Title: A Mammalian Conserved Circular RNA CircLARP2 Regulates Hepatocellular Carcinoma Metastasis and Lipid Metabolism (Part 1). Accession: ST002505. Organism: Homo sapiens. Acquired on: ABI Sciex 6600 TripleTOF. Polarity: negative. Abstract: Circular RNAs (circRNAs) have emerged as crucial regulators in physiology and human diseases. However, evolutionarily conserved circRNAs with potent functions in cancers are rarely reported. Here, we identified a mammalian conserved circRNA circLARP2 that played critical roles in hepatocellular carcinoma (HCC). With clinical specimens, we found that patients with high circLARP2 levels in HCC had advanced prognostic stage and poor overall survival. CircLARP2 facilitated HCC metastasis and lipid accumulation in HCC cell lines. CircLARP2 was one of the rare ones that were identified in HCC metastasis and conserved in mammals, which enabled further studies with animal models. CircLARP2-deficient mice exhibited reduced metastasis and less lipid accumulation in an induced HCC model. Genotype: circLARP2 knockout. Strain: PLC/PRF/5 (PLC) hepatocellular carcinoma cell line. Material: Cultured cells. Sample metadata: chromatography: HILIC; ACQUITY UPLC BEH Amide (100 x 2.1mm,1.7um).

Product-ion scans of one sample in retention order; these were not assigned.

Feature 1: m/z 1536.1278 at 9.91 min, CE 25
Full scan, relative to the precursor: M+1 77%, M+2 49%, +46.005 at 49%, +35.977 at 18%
136.2835 4
141.8727 6
143.4202 5
221.0255 5
241.2183 38
253.2193 9
255.2340 38
267.2342 68
281.2503 73
303.2333 7
329.2501 29
730.5421 100
731.5364 6
790.5480 18

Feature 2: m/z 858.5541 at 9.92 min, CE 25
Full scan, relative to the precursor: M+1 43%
112.9849 100
233.0086 3
251.7319 3
263.1051 3
281.2500 6
329.2495 12
790.5494 4

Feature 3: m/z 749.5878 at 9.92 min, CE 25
78.9583 11
140.0115 5
152.9959 11
168.0428 21
229.1963 4
230.2000 4
239.2026 15
240.2067 11
253.2171 4
255.2337 35
259.2450 4
283.2713 25
284.2464 28
285.2509 16
286.2561 4
303.2342 68
327.2346 24
328.2375 49
329.2409 43
330.2436 16
419.2686 9
420.2815 6
436.2836 5
437.2861 16
438.2906 17
439.2972 8
464.3174 7
689.5616 100

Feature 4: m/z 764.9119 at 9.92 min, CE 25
78.9583 1
140.0111 5
196.0386 3
205.1965 2
241.2181 7
255.2336 5
259.2439 8
281.2495 46
282.2532 5
303.2339 100
304.2372 15
329.2500 2
478.2948 7
479.2977 2
704.5225 3

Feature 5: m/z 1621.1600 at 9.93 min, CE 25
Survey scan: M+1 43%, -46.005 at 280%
76.0756 58
82.4934 53
118.6992 56
192.6879 56
217.8793 66
279.2336 63
281.2476 100
301.9854 66
451.0770 66
1134.5647 81
1488.3864 69

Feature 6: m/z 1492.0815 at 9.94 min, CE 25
78.9583 3
91.1117 1
140.0114 3
177.1653 1
191.1800 2
196.0379 2
203.9426 1
229.1956 6
249.1870 2
283.2440 40
327.2342 100
328.2381 2
418.2749 9
436.2849 28
476.4077 1
482.8318 1
746.5164 76
747.5181 3
1185.5339 1

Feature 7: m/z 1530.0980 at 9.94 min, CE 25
78.9584 4
89.4333 2
106.8339 3
120.3119 2
123.5942 3
140.0121 3
196.0390 3
229.1979 9
274.4367 3
281.2485 24
283.2443 39
283.2780 4
303.2342 46
327.2343 100
418.2755 7
436.2848 26
478.3035 3
746.5159 76
747.5185 5
764.5271 21
948.1055 3
1088.1062 3

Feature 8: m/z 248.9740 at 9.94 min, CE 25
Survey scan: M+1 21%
81.1150 1
146.0185 1
248.9739 100

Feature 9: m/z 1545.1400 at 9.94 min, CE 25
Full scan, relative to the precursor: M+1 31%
99.2133 15
102.9800 14
120.4094 15
253.2188 100
255.2339 24
279.2360 32
281.2498 41
305.2506 43
321.2653 18
530.1215 16
700.5355 41
701.5435 27
768.5641 37
769.5565 38
800.1027 17
906.5470 18
935.8649 18

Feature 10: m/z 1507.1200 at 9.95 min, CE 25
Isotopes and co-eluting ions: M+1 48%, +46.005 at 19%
239.5296 7
241.2184 14
253.2183 100
254.2218 21
255.2361 27
256.2369 6
267.2336 46
268.2374 12
279.2353 14
281.2493 37
282.2524 8
303.2372 9
327.2346 20
328.2378 9
368.1771 6
448.9593 6
637.8881 7
700.5334 41
701.5386 38
730.5400 40
731.5453 37
747.5334 8
748.5158 9
1011.2513 7

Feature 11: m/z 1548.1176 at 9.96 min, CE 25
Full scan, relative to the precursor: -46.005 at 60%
113.4391 10
116.8821 10
146.6735 11
170.6191 10
223.4206 12
227.0697 14
253.2186 40
255.2337 38
267.2337 48
279.2343 39
281.2501 100
303.2346 81
478.2961 16
639.6699 11
690.5948 13
730.5330 53
742.5493 52
746.5078 12
764.5286 43
1254.7756 13

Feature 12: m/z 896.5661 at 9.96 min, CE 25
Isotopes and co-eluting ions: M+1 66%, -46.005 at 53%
112.9848 100
178.1677 11
416.7484 9

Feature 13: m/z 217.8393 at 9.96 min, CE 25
96.6236 95
138.2308 89
156.4163 100

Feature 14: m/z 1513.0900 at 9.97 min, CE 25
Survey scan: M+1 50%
78.9583 5
129.3152 2
140.0107 4
159.0801 3
187.5903 3
196.0375 4
229.1959 6
236.7069 2
281.2484 13
282.2532 4
283.2438 42
284.2480 16
303.2338 26
304.2387 10
327.2340 100
328.2377 36
374.1559 2
396.8274 3
409.6230 3
418.2760 11
436.2839 28
437.2906 8
746.5153 52
747.5212 51
764.5302 6
765.5339 8

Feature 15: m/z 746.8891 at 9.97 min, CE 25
78.9579 3
107.0854 1
117.0702 1
133.1016 1
135.1171 1
140.0113 5
149.1330 1
177.1645 2
191.1797 1
196.0382 5
229.1965 8
230.1992 1
239.2391 2
249.1856 1
283.2442 49
284.2471 6
297.2257 1
327.2342 100
328.2377 13
418.2743 10
419.2779 1
436.2847 34
437.2842 3

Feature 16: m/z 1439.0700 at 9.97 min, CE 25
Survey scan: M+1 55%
87.0079 4
106.9086 4
140.0125 6
165.9957 4
229.1966 8
283.2433 46
284.2480 12
290.0874 8
327.2343 100
327.2761 7
328.2371 37
330.0745 4
404.1387 4
418.2734 6
419.2809 5
436.2849 28
437.2893 10
746.5139 51
747.5192 66
786.3405 4

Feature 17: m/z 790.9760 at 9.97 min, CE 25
78.9583 1
168.0432 5
224.0697 3
231.8143 1
241.2178 25
242.2218 2
253.2175 9
255.2338 42
256.2369 5
267.2339 100
268.2374 11
269.2499 3
281.2496 51
282.2543 5
329.2520 2
480.3159 4
640.5731 1
730.5430 41
731.5444 14

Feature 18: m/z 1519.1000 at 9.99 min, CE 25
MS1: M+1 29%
100.3256 4
140.0106 6
229.1963 8
283.2437 41
284.2486 17
301.9523 9
321.1009 4
327.2345 100
328.2385 39
418.2751 6
436.2861 19
437.2894 10
462.3008 8
746.5178 45
747.5198 40
772.5327 15
773.5348 10
812.0714 4
877.9694 4
927.5771 4

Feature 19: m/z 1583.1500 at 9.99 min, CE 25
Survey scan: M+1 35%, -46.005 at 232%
77.3002 18
79.9037 16
99.4709 23
109.9937 20
119.1728 21
154.1007 21
242.2211 22
244.9040 19
255.2336 41
267.2338 100
281.2503 62
282.2561 23
301.9489 38
303.2358 69
304.2364 27
329.2505 66
466.0287 23
730.5424 66
731.5479 68
751.5412 21
776.5686 56
777.5688 52
1056.1570 24

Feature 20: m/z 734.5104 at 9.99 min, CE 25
78.9585 3
83.8844 2
141.1800 2
156.0775 2
168.0427 3
227.2020 100
255.2337 5
257.2289 7
265.1142 2
268.2369 3
269.2416 5
271.2462 4
283.2565 2
301.2183 36
303.2358 8
315.2343 24
405.2738 2
406.2837 2
436.2879 4
446.3090 2
450.3023 7
464.3156 6
674.5170 29
734.5203 15

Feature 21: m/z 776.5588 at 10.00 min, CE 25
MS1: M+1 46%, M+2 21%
78.9583 5
140.0113 2
152.9952 3
168.0429 6
196.0375 2
224.0700 4
227.2016 4
229.1962 3
253.2180 42
255.2338 18
259.2438 7
269.2497 19
281.2495 10
282.2534 6
283.2401 11
284.2708 4
285.2597 7
303.2340 100
327.2343 26
329.2498 98
446.3043 4
464.3167 12
466.2994 3
472.3200 4
480.3132 2
490.3327 14
716.5247 16
776.5582 39

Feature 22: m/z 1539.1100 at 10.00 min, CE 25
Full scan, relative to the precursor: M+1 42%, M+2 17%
78.9582 4
85.0822 2
94.9145 3
121.7740 3
122.6375 3
229.1965 6
267.2351 7
268.2370 4
281.2504 8
283.2438 40
284.2472 14
301.9004 5
327.2343 100
328.2377 36
329.2511 5
418.2751 7
436.2846 27
437.2897 9
502.5060 3
587.4474 3
731.5505 6
732.5499 6
746.5156 54
747.5203 46

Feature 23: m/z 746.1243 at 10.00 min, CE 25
78.9580 2
133.1019 2
140.0118 4
175.1489 1
177.1653 2
191.1805 2
196.0378 3
229.1961 7
239.2376 1
249.1871 2
283.2441 45
327.2342 100
418.2743 12
436.2850 33

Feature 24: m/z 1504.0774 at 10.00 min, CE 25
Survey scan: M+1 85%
79.6322 5
101.2633 5
103.7244 5
106.5757 6
127.7643 7
157.5851 6
174.7379 5
179.8997 5
229.1976 8
283.2440 44
301.9559 10
327.2346 100
347.3193 7
398.9982 6
418.2746 15
436.2835 34
746.5168 92
975.0496 6

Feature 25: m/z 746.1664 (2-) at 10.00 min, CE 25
140.0113 2
177.1646 1
191.1811 1
196.0379 1
229.1962 6
283.2442 39
327.2342 100
418.2752 8
436.2850 25

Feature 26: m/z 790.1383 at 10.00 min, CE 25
136.1475 1
168.0427 4
241.2180 18
253.2179 12
255.2337 38
267.2339 100
269.2489 3
281.2497 41
329.2473 3
466.2959 2
480.3123 7
730.5426 54
748.9792 1
752.0933 1

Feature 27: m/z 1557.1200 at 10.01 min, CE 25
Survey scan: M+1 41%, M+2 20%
78.9583 9
111.4783 6
123.7765 5
175.0381 5
260.1290 6
267.2352 10
283.2435 40
284.2487 17
303.2336 23
304.2378 7
327.2344 100
328.2369 31
418.2774 6
436.2849 25
496.5081 7
746.5168 44
747.5173 49
772.5433 12
990.8860 6

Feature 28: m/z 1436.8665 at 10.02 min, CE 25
87.0079 52
89.0236 13
152.1535 11
176.0842 11
290.0899 100
301.9452 17
499.3373 12
935.1418 16
1436.8795 26

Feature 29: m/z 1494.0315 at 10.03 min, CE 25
78.9583 3
107.0858 1
117.0701 1
140.0115 4
177.1645 1
191.1802 1
196.0380 2
229.1964 7
239.2385 2
249.1864 1
283.2441 41
284.2472 5
285.2501 1
297.2219 1
327.2343 100
328.2374 12
329.2404 2
418.2745 9
436.2843 30
437.2894 3
746.5162 66
747.5204 13
748.5219 6

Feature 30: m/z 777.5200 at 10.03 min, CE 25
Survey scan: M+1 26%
78.9581 6
140.0114 7
196.0380 4
253.2180 35
254.2215 18
255.2339 15
256.2374 8
259.2441 9
260.2476 6
269.2496 38
270.2526 25
281.2503 10
282.2531 8
283.2427 18
284.2449 14
303.2338 100
304.2375 75
327.2345 42
328.2378 36
329.2498 59
330.2531 57
464.3167 6
465.3166 8
466.2985 6
467.3010 6
490.3328 10
491.3351 14
717.5274 18

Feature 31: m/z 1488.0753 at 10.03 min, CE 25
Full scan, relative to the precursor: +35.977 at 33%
87.0540 3
140.0116 7
162.0125 3
222.2412 3
229.1967 6
253.2183 10
255.2313 5
279.2337 68
280.2364 9
281.2502 32
282.2545 5
283.2445 40
327.2342 100
436.2815 19
462.3014 10
740.5306 22
746.5139 51
772.5318 30
843.2914 4
983.2420 4

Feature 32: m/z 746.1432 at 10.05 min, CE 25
78.9582 3
140.0114 4
142.8346 1
161.1312 1
177.1656 3
189.1664 1
191.1810 2
196.0382 4
210.7850 1
229.1974 8
239.2395 2
249.1870 1
283.2441 46
301.8967 2
327.2343 100
418.2741 11
436.2846 39

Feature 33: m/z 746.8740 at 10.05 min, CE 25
78.9580 4
107.0859 1
133.1020 1
135.1180 1
140.0113 6
177.1641 2
191.1795 2
196.0379 4
220.0944 1
229.1967 9
239.2387 2
249.1865 2
283.2086 2
283.2441 47
284.2463 5
301.9035 2
327.2343 100
328.2373 12
418.2737 10
436.2849 32
437.2877 4
567.7393 1

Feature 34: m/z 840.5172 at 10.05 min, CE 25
165.8099 2
168.0424 4
229.1973 3
259.2454 5
267.2333 3
269.2495 37
283.2440 23
291.2356 3
303.2338 100
304.2373 6
305.2453 5
327.2339 56
330.2503 3
444.2931 4
462.3040 15
494.3293 7
518.4048 2
772.5335 28
780.5604 34

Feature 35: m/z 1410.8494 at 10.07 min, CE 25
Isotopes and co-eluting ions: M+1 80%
87.0079 66
142.0501 27
196.9050 26
290.0893 100
433.4525 26
447.6808 29
468.9346 29
774.9501 25
1209.7059 33
1210.1799 33
1410.8284 45

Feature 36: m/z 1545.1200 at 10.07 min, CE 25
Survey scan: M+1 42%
78.9580 4
99.2568 2
104.6043 2
106.9759 3
137.2813 2
140.0113 5
142.3700 2
143.9564 3
194.5024 3
201.9540 3
204.5755 3
229.1965 9
235.4721 3
253.2179 5
275.7219 3
281.2457 3
283.2442 40
284.2477 14
327.2341 100
328.2379 32
444.2928 8
462.3020 29
463.3037 9
772.5317 53
773.5370 49

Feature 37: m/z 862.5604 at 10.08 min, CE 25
78.9580 3
152.9952 7
168.0430 2
231.2126 1
279.2340 2
280.2375 1
283.2693 9
285.2602 6
327.2340 10
329.2498 100
355.2661 2
419.2592 5
437.2678 2
472.3221 4
490.3331 13
491.2573 1
492.3484 3
775.5310 5
802.5790 40
862.5574 6

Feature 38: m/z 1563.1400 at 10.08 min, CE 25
255.2346 25
267.2335 100
268.2353 17
281.2479 68
327.2354 16
416.3214 13
490.1383 14
595.2759 15
730.5421 34
731.5447 28
756.5541 42
757.5640 45
1041.0288 14
1171.8541 14

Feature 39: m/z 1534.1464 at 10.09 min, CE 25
106.8549 4
126.9734 5
227.2014 9
253.2182 100
254.2212 9
267.2340 72
279.2350 10
281.2494 80
282.2516 5
301.9497 14
327.2383 5
466.3376 5
701.5430 5
702.5477 73
756.5569 77
756.9691 5
757.5623 9
1346.8661 5

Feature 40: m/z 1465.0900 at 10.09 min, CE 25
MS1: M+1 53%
87.0079 5
229.1978 7
253.2173 7
283.2441 43
284.2480 13
290.0878 5
327.2344 100
328.2375 32
406.4666 5
418.2753 10
436.2833 30
437.2869 10
525.9789 5
746.5153 43
747.5211 56
756.5764 6
868.5295 6
1079.9346 5

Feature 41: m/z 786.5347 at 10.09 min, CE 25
78.9582 4
152.9953 7
168.0426 1
253.2180 100
255.2347 1
277.2187 1
279.2339 58
281.2494 19
283.2691 7
327.2341 4
417.2414 4
419.2573 5
435.2520 1
437.2688 2
446.3069 1
462.3010 1
464.3170 4
472.3227 3
476.3160 1
490.3318 7
699.5002 8
726.5474 47
786.5425 3

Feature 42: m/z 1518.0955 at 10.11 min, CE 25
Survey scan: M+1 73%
80.8652 4
129.9115 4
140.0112 4
196.0394 4
220.4145 4
229.1952 6
253.2177 5
267.2361 5
279.2322 4
283.2433 37
327.2342 100
436.2856 16
462.3014 8
746.5161 46
772.5280 24
1236.1047 5

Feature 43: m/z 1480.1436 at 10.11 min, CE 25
227.2009 4
253.2180 100
254.2211 8
279.0775 2
301.2227 2
303.2335 2
320.7407 2
363.9011 2
466.3324 8
700.6593 2
701.5414 3
702.5466 80
703.5466 5
734.5234 2
762.5698 5
764.5223 3
916.4785 2

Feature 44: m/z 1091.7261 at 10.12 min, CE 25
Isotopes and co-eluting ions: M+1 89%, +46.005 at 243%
77.0926 13
89.0235 46
100.0392 18
101.0235 47
113.0241 16
119.0337 24
143.0344 14
202.0709 18
262.0938 18
283.1001 12
550.3071 14
564.5424 22
670.1360 13
888.6410 23
1091.7340 100

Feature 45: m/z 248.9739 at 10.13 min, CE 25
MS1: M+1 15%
146.0861 1
211.0171 1
248.9739 100

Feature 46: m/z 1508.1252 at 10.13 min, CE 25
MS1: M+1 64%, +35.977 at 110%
122.6415 7
133.7836 7
139.8708 6
253.2180 100
254.2220 14
255.2338 25
267.2329 34
279.2330 99
281.2502 65
283.2631 7
301.2188 11
301.9037 20
303.2335 14
702.5511 41
703.5498 13
730.5460 33
740.5289 39
1169.1833 9
1325.6727 8

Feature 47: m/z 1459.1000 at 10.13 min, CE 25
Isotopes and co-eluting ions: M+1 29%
196.0383 5
253.2189 6
279.2334 100
280.2389 33
281.2494 64
282.2538 21
321.6711 5
740.5278 27
741.5288 35
750.6654 5
851.9881 5
1002.9968 6
1043.3459 6
1334.7484 7

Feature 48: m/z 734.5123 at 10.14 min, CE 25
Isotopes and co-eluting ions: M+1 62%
78.9583 2
122.1357 1
140.0114 4
181.9362 2
196.0374 2
203.1810 4
227.2020 34
253.2543 3
255.2363 1
257.2286 19
301.2184 100
315.2325 2
329.2492 4
360.0271 1
432.2910 5
450.3009 20
464.3112 2
516.0593 2
615.8836 2
674.5165 11
734.5153 22

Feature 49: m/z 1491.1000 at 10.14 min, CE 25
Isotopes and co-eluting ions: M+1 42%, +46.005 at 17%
78.9584 5
283.2435 44
284.2464 14
303.2341 25
304.2377 6
323.3670 6
327.2343 100
328.2379 38
441.9732 8
444.2905 6
459.2867 6
462.3020 20
463.3034 11
592.9422 6
772.5350 39
773.5320 46

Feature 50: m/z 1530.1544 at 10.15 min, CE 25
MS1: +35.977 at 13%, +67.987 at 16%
123.4294 5
174.3470 5
253.2181 100
279.2340 14
283.2659 8
301.2197 9
301.9048 17
303.2338 88
303.2698 8
327.2348 6
419.2567 7
466.3344 17
702.5475 76
726.5562 8
752.5618 82
764.5206 6
812.5481 6
1034.9398 6

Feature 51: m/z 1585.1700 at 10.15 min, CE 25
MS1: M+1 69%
77.2727 17
78.9585 18
81.3388 17
232.4753 19
267.2340 70
281.2496 92
303.2344 100
304.2372 28
309.7956 18
327.2314 30
329.2499 18
418.2419 21
752.5590 36
753.5643 64
756.5585 50
757.5651 51
